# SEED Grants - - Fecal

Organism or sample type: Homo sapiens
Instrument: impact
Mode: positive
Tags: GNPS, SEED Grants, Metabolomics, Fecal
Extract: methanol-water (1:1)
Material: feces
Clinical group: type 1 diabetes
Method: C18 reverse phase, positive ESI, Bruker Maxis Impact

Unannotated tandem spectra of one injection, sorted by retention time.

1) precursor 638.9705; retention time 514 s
117.0928|100
175.1343|60
313.2034|58
325.2062|62
337.1098|61
389.2572|71
447.3073|70
635.4216|58
637.4162|82
637.4562|77

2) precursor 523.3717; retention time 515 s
209.0833|4
211.0986|4
267.1220|5
313.2819|3
314.2818|3
520.3422|2
520.3809|3
521.3552|44
521.5086|3
523.3711|100

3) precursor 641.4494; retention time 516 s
117.0926|1
175.1379|1
447.2990|1
505.3461|1
571.4102|1
638.4409|1
639.4655|1
641.4483|100

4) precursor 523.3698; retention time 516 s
209.0836|3
211.0954|2
265.1125|2
365.1377|2
520.3942|2
521.3534|33
523.3712|100

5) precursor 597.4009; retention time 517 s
101.0604|2
147.1201|3
261.1343|11
262.1418|3
337.1079|3
574.3956|4
574.9231|3
594.3944|5
595.4244|5
597.4034|100

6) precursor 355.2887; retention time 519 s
222.9091|7
353.2036|5
355.2887|100

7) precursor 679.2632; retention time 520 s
337.1101|46
338.1130|11
365.1426|100
366.1459|21
641.9466|4
676.4717|7
677.4592|33

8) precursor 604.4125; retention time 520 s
101.0596|3
261.1162|4
337.1072|3
365.1448|12
428.2364|3
473.3076|2
601.3679|3
601.4312|11
602.4406|3
604.4096|100

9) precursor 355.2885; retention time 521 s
240.9242|5
353.2741|3
355.2870|100

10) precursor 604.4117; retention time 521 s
101.0615|2
261.1107|4
337.1130|2
365.1428|11
366.1400|2
428.2336|2
601.4308|7
602.3658|2
602.4409|5
604.4091|100

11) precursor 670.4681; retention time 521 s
175.1349|1
640.4445|2
667.4096|5
667.4738|5
667.5195|7
667.9516|1
668.4589|4
668.5218|6
668.9423|2
670.4681|100

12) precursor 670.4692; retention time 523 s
117.0936|1
447.3024|1
563.3852|1
667.4733|2
667.5338|3
667.9583|1
668.4540|3
668.5302|2
668.9465|1
670.4698|100

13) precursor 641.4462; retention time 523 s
305.1618|6
325.2055|6
337.1118|6
590.4007|3
604.4084|3
638.4241|3
638.4571|3
639.4436|9
639.9039|3
641.4464|100

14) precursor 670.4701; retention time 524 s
389.2601|1
447.2994|1
667.3978|1
667.4631|1
667.5216|1
667.9045|1
668.4506|1
668.5203|1
668.9451|1
670.4705|100

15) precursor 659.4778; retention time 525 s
117.0930|62
175.1367|70
233.1755|30
305.1620|36
389.2556|39
447.3020|30
505.3430|43
656.4515|37
656.9573|39
657.5067|100

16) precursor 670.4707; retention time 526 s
117.0932|1
175.1350|1
389.2583|1
447.3023|1
563.3899|1
667.4503|1
670.4697|100

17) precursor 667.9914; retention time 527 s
117.0930|18
175.1361|11
312.2948|10
389.2602|14
447.3011|17
524.5136|100
525.5164|41
563.3847|9
621.4321|10
665.4502|12

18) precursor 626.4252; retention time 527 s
541.0195|9
603.4216|5
603.9186|5
622.0380|5
623.0432|100
623.3679|5
624.0496|23
626.4243|92

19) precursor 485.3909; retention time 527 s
322.8748|3
445.3130|4
482.4386|3
483.2921|4
483.3641|6
485.3900|100

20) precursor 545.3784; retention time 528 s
337.1110|27
338.1176|4
411.3706|7
475.3217|6
542.3810|3
542.4219|6
543.3758|8
543.4312|11
545.3794|100

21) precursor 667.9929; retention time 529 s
117.0929|13
175.1361|15
186.1277|14
389.2585|16
447.3011|19
505.3420|17
524.5146|100
525.5179|40
563.3863|15
665.4449|14

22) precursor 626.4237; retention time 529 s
479.0049|5
541.0214|9
559.0299|4
603.9255|4
622.0443|5
623.0447|100
623.3992|6
624.0492|26
626.4271|68

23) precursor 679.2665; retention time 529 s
337.1096|56
338.1140|15
365.1428|100
366.1457|27
676.4585|7
677.4582|12

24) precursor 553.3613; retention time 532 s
95.0849|7
177.1178|10
217.1060|11
477.2641|8
550.3690|14
550.6379|21
551.3859|15
551.4543|7
551.5178|6
553.3634|100

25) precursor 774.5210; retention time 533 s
337.1118|33
338.1156|4
459.3315|100
460.3366|27
461.3385|4
771.5483|5
772.5244|5
774.5193|95

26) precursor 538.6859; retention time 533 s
337.1099|17
362.2001|12
535.4087|11
536.3799|11
536.6238|22
538.6874|100

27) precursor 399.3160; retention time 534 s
111.1209|4
161.0953|5
175.1131|5
253.1992|5
261.1159|4
383.3398|10
399.3151|100

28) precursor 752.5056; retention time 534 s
89.0579|1
133.0867|2
144.0784|2
337.1090|2
749.5042|3
749.5358|4
749.9940|2
750.4409|1
750.5066|4
752.5059|100

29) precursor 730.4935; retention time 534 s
133.0878|1
166.0915|2
177.1128|1
699.4874|4
699.9953|3
727.4521|2
727.5090|1
727.9714|1
728.5001|2
730.4921|100

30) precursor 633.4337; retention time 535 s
101.0606|3
226.9547|10
337.1137|3
603.4272|2
608.3853|3
630.4423|8
630.9242|5
631.4354|18
631.4933|6
633.4319|100

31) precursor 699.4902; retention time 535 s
117.0917|1
261.1117|1
311.2977|1
349.1909|1
459.3325|2
563.3878|1
696.4521|2
697.4818|3
697.9733|1
699.4911|100

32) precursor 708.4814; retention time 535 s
133.0865|2
177.1153|2
365.1437|17
366.1455|2
705.4092|1
705.4716|3
705.9666|2
706.4822|13
706.8300|1
708.4785|100

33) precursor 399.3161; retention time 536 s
121.1035|3
159.1167|4
397.3075|8
399.3161|100

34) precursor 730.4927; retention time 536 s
89.0621|2
133.0874|2
387.2536|2
699.4883|14
699.9957|9
700.4988|3
727.4673|4
727.5462|2
728.4877|2
730.4898|100

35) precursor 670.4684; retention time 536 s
599.4357|4
652.0818|4
667.0892|4
667.4165|6
667.4656|10
667.5168|7
667.9560|3
668.4596|5
668.5232|6
670.4688|100

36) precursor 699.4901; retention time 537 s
117.0922|1
175.1377|1
226.9546|1
447.3029|1
664.4507|2
664.9567|1
665.4584|1
697.4854|1
697.9753|1
699.4913|100

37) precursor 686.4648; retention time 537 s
117.0936|4
175.1371|2
233.1756|2
389.2578|3
505.3417|2
621.4255|2
683.4478|3
683.9545|2
684.4715|2
686.4641|100

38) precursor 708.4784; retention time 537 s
133.0881|2
166.0927|1
177.1145|1
365.1427|23
366.1490|3
705.4786|5
705.9690|2
706.4028|2
706.4832|11
708.4796|100

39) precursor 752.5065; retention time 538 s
177.1156|4
337.1172|4
686.4617|12
686.9706|6
748.5422|4
749.5007|11
749.5911|6
749.9597|6
750.5307|8
752.5068|100

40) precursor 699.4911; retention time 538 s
117.0928|1
175.1352|1
389.2576|1
447.2992|1
505.3455|1
563.3843|1
664.4529|3
664.9550|2
665.4532|1
699.4911|100

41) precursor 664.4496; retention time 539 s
133.0881|1
144.0787|1
166.0928|1
524.5151|2
597.4210|3
661.4418|3
661.6841|2
662.4504|3
662.5997|2
664.4505|100

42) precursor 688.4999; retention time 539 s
389.2602|4
447.3006|5
686.4646|100
686.9669|72

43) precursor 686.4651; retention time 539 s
117.0921|7
175.1363|4
331.2159|3
389.2591|4
447.3027|6
505.3426|5
563.3862|4
679.4752|3
683.4459|2
686.4645|100

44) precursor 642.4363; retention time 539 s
133.0892|1
177.1152|1
188.1074|1
325.2028|1
337.1131|1
639.3918|1
639.4360|2
639.9126|1
640.4424|1
642.4376|100

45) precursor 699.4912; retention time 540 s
117.0921|1
389.2571|1
447.2982|1
505.3415|1
563.3882|1
621.4304|1
664.4506|1
664.9522|1
699.4914|100

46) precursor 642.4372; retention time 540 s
133.0880|1
144.0820|1
337.1115|1
623.0710|1
638.9376|1
639.4026|2
639.4835|1
639.6761|1
640.4578|1
642.4382|100

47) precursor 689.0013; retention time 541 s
117.0932|5
389.2604|5
447.3007|8
505.3447|4
563.3892|5
621.4305|4
686.4646|100
686.9664|80
687.4665|36

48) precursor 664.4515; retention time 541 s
89.0613|1
365.1422|1
377.2230|1
524.5163|1
597.4303|2
661.4666|2
661.9314|1
662.4550|4
662.5958|2
664.4506|100

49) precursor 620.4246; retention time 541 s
331.9597|2
393.9783|4
415.9771|3
455.9968|4
476.0002|4
477.9974|10
540.0154|25
541.0173|3
558.0272|8
620.4240|100

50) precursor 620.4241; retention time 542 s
331.9588|4
393.9752|7
413.9842|5
415.9771|4
455.9950|6
476.0024|6
477.9977|14
540.0157|35
558.0258|13
620.4240|100

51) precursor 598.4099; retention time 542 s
89.0604|1
133.0882|1
144.0793|1
177.1158|1
377.2155|1
595.3710|1
595.4489|1
596.4060|1
596.4476|1
598.4104|100

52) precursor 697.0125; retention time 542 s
117.0938|30
389.2540|40
447.3019|62
505.3437|49
563.3862|25
621.4296|44
664.4538|100
664.9523|76
693.4757|33
694.4726|35

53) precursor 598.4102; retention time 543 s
89.0619|1
133.0859|1
166.0975|1
177.1185|1
188.1073|1
283.1490|1
595.3980|1
595.4377|1
596.4211|1
598.4100|100

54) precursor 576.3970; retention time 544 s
89.0611|1
133.0885|1
177.1128|1
261.1141|2
337.1106|4
338.1173|1
365.1432|2
573.3890|2
574.3956|3
576.3964|100

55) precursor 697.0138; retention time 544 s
115.0778|57
117.0921|70
389.2607|85
447.3039|100
505.3443|68
563.3845|73
621.4263|73
662.9492|60
679.4707|50
694.4771|66

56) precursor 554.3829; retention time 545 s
89.0604|2
133.0886|1
144.0768|1
177.1137|1
377.2223|1
551.3457|2
551.4016|4
551.6371|1
552.4011|2
554.3821|100

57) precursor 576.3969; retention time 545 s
133.0886|1
261.1143|5
265.1434|1
337.1114|10
338.1106|3
365.1441|4
537.3300|1
573.3828|2
574.3901|4
576.3964|100

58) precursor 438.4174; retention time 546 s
436.4043|21
438.4175|100

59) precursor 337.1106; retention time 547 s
335.1871|11
337.1113|100

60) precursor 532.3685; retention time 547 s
133.0874|2
158.9646|1
525.2926|1
529.3823|2
530.4005|2
530.8586|1
532.3690|100

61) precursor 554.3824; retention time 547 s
89.0641|2
133.0872|2
177.1126|1
188.1046|1
337.1136|1
551.3284|1
551.4008|7
551.6538|1
552.4051|3
554.3827|100

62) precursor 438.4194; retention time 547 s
162.1332|2
436.4019|14
438.4176|100

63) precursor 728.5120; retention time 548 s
117.0922|1
599.4427|2
724.9828|7
725.5032|9
725.8486|7
725.9870|2
726.1812|6
726.5173|4
726.8459|1
728.5123|100

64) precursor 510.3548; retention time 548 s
89.0598|2
133.0882|2
467.3594|2
507.3615|2
508.5943|13
510.3553|100

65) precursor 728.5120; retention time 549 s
175.1366|1
389.2589|1
505.3437|1
599.4359|1
724.9811|3
725.5034|4
725.8467|4
726.1854|2
726.5167|2
728.5127|100

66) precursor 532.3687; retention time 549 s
89.0613|1
90.9776|1
144.0804|1
177.1153|1
261.1127|1
333.1909|1
529.4173|1
530.3920|3
532.3685|100

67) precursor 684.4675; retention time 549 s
365.1429|4
366.1486|5
367.1485|5
540.5308|3
661.4641|7
661.9659|5
680.9545|12
681.4611|8
681.9441|3
684.4672|100

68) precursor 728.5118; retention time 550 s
117.0933|1
175.1356|1
389.2575|1
505.3412|1
724.9844|2
725.5054|2
725.8463|2
726.1797|1
726.5169|1
728.5120|100

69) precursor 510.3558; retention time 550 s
507.3744|2
508.3647|3
508.5885|18
510.3555|100

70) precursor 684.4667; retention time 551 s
337.1099|2
365.1371|3
366.1454|3
367.1451|2
661.4668|4
661.9653|2
680.9569|12
681.4576|9
681.9533|3
684.4657|100

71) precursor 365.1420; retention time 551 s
90.9776|16
158.9673|10
226.9586|4
243.1060|6
278.9085|3
300.8942|3
363.2276|4
363.3841|6
365.1415|100

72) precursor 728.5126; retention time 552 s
117.0926|1
175.1349|1
389.2560|1
447.3017|1
505.3400|1
724.9827|1
725.5081|1
725.8478|1
726.1783|1
728.5119|100

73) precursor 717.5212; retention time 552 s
117.0927|78
175.1355|67
331.2126|49
389.2589|86
447.3004|100
505.3410|80
563.3853|68
621.4310|74
679.4757|54
714.5532|34

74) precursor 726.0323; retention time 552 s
175.1365|31
186.1272|30
389.2578|47
447.3002|52
505.3420|47
563.3882|38
621.4335|35
679.4705|34
723.5162|62
724.4816|100

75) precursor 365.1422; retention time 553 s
90.9781|16
158.9657|12
243.1022|4
300.8885|3
363.3758|5
365.1419|100

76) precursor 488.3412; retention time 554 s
222.9101|7
226.9527|15
233.1189|17
240.9240|17
308.9107|9
330.8925|8
361.2010|9
485.3607|15
486.3784|10
488.3409|100

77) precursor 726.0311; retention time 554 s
117.0922|61
175.1360|56
389.2580|63
447.2994|76
505.3460|62
563.3874|52
621.4273|56
679.4704|46
723.5165|100
724.4835|71

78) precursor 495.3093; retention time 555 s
90.9772|7
158.9677|16
184.8928|3
226.9532|18
400.8586|4
493.3360|14
493.6687|10
495.3074|100

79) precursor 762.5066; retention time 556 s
337.1130|6
727.4949|7
727.9953|4
728.5112|100
729.0145|88
729.5160|44
730.0137|13
730.5158|6
759.0298|4
759.5726|6

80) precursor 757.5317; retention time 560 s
117.0920|1
505.3450|1
563.3843|1
621.4224|1
728.5146|1
754.0126|1
754.5140|2
755.5224|2
755.5811|1
757.5339|100

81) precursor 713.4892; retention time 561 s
117.0932|2
563.3830|1
690.4887|4
690.9855|2
691.4844|1
710.4465|2
710.4745|2
710.9857|1
711.5474|2
713.4872|100

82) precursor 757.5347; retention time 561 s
117.0927|1
175.1355|1
389.2574|1
447.2997|1
505.3471|1
563.3817|1
621.4286|1
737.5151|1
757.5337|100

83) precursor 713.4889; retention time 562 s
117.0915|1
200.1250|1
447.3056|1
679.4710|1
690.4850|3
690.9921|3
709.9710|2
711.4846|2
711.5331|2
713.4888|100

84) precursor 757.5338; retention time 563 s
175.1346|1
389.2565|1
447.3019|1
505.3441|1
563.3869|1
621.4266|1
757.5339|100

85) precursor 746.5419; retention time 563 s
117.0919|82
175.1350|62
389.2578|86
447.3004|88
505.3440|100
563.3848|63
621.4297|57
679.4716|57
713.4883|48
737.5132|39

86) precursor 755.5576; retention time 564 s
117.0924|77
175.1354|56
389.2577|100
447.2993|79
505.3421|87
563.3870|58
621.4285|55
679.4717|59
737.5198|51
753.5025|45

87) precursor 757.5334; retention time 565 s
117.0922|1
389.2577|1
447.2982|1
505.3416|1
563.3876|1
621.4297|1
757.5334|100

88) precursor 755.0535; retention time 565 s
117.0927|61
175.1357|53
389.2580|74
447.3014|100
505.3426|95
563.3839|93
621.4301|73
679.4695|54
737.5117|41
753.4969|39

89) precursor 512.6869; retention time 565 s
175.0362|5
262.8725|4
400.8471|4
509.5944|8
510.6774|9
512.6857|100

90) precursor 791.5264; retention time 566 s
757.5330|100
758.0349|78
758.5361|50
759.0369|16
759.5421|4

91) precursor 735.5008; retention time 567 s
117.0928|6
282.2820|14
536.5142|6
554.5229|22
555.5283|8
572.5342|10
732.1530|9
732.4984|10
732.8330|9
735.5017|100

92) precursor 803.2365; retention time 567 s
736.5485|8
737.5396|5
757.5352|5
758.0373|4
799.5775|3
800.5307|6
800.5809|3
800.8757|3
801.5174|3
803.2366|100

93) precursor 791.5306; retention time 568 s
756.5243|6
757.5340|100
758.0366|80
758.5370|41
759.0370|16
791.5330|4

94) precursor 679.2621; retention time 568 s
337.1097|55
338.1106|8
365.1434|100
366.1451|26
538.5282|10
539.5301|4
677.4777|18

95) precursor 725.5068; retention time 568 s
705.2177|3
721.5024|6
722.0007|9
722.1523|6
722.4998|15
722.8220|5
723.1541|6
723.5044|10
723.8771|4
725.5098|100

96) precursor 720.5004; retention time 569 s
409.2784|5
438.2920|7
496.3380|6
496.8412|4
717.1406|5
717.4857|8
717.5601|10
718.1543|5
718.4867|6
720.4957|100

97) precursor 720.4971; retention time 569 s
226.9556|5
438.2983|8
467.3164|7
705.2172|8
717.4775|14
717.5582|13
717.8150|7
718.1686|5
718.5582|5
720.4958|100

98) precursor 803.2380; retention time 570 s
226.9555|4
438.2999|3
736.5420|4
737.5338|8
738.5427|4
799.5925|4
800.5346|8
800.8643|4
801.5403|4
803.2347|100

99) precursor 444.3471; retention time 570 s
109.1020|10
222.9125|10
259.0383|17
315.1030|12
389.1731|21
441.3162|12
442.3266|10
442.4491|89
444.3454|100

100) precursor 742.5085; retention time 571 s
447.3052|2
505.3425|2
621.4294|2
719.5045|3
720.0120|1
725.5077|2
739.5174|2
739.5615|2
740.5443|2
742.5093|100

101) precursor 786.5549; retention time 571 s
117.0928|1
447.2976|1
757.5344|3
758.0318|2
783.6080|1
783.9006|1
784.2234|1
784.5668|1
784.6197|1
786.5549|100

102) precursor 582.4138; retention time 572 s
226.9575|7
240.9216|9
308.9091|5
330.8982|4
348.9039|6
352.8357|3
558.0159|3
579.4300|8
580.4119|10
582.4138|100

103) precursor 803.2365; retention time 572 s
409.2707|3
438.2979|4
496.3361|2
737.5305|8
738.5381|3
799.5261|3
800.5413|6
800.8668|5
801.5694|2
803.2361|100

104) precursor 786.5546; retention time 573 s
117.0925|1
175.1363|1
389.2589|1
447.3007|1
505.3448|1
563.3858|1
621.4283|1
679.4730|1
757.5345|1
786.5545|100

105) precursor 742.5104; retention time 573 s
87.0460|1
447.2964|1
563.3906|1
719.5057|2
720.0085|3
720.5002|1
739.5767|3
740.5203|2
740.5852|3
742.5092|100

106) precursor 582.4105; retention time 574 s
226.9528|12
240.9219|12
243.9469|7
267.1617|5
308.9144|6
330.8967|8
348.9039|6
579.4280|9
580.4307|7
582.4133|100

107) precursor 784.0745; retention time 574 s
117.0922|67
175.1350|55
186.1270|57
389.2565|58
447.3009|100
505.3396|91
563.3888|74
621.4269|67
737.5159|49
780.8534|47

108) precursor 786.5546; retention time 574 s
117.0927|1
389.2557|1
447.2984|1
505.3449|1
563.3859|1
621.4291|1
679.4702|1
786.5547|100

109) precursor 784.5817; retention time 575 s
117.0920|56
157.1059|38
175.1353|64
389.2582|76
447.2986|73
505.3424|100
563.3852|64
621.4310|71
679.4724|69
737.5133|49

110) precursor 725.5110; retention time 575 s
117.0928|3
226.9563|3
389.2589|3
409.2685|3
447.3050|3
722.4994|3
722.9766|3
723.4714|4
723.7310|3
725.5132|100

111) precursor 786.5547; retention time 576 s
175.1354|1
389.2568|1
447.2987|1
505.3443|1
563.3863|1
621.4292|1
679.4717|1
786.5545|100

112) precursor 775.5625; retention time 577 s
117.0927|93
157.1065|43
175.1344|63
389.2561|81
447.2994|86
505.3431|100
563.3885|77
621.4283|78
679.4717|55
737.5159|47

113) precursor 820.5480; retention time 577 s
786.5549|100
787.0564|87
787.5577|49
788.0582|19
788.5609|5

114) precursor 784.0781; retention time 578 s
117.0922|79
175.1355|63
186.1266|48
389.2571|86
447.2993|100
505.3434|94
563.3844|86
621.4290|63
679.4704|71
737.5149|49

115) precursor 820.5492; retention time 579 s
786.5538|100
787.0571|92
787.5582|53
788.0587|20

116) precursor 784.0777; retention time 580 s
117.0925|72
175.1349|46
389.2578|84
447.2990|100
505.3426|85
563.3851|95
621.4304|75
679.4695|68
737.5139|50
781.5352|50

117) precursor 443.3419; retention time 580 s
179.0708|3
240.9189|4
440.4212|5
441.3207|6
443.3413|100

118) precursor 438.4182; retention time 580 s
435.2763|3
436.4052|5
438.4179|100
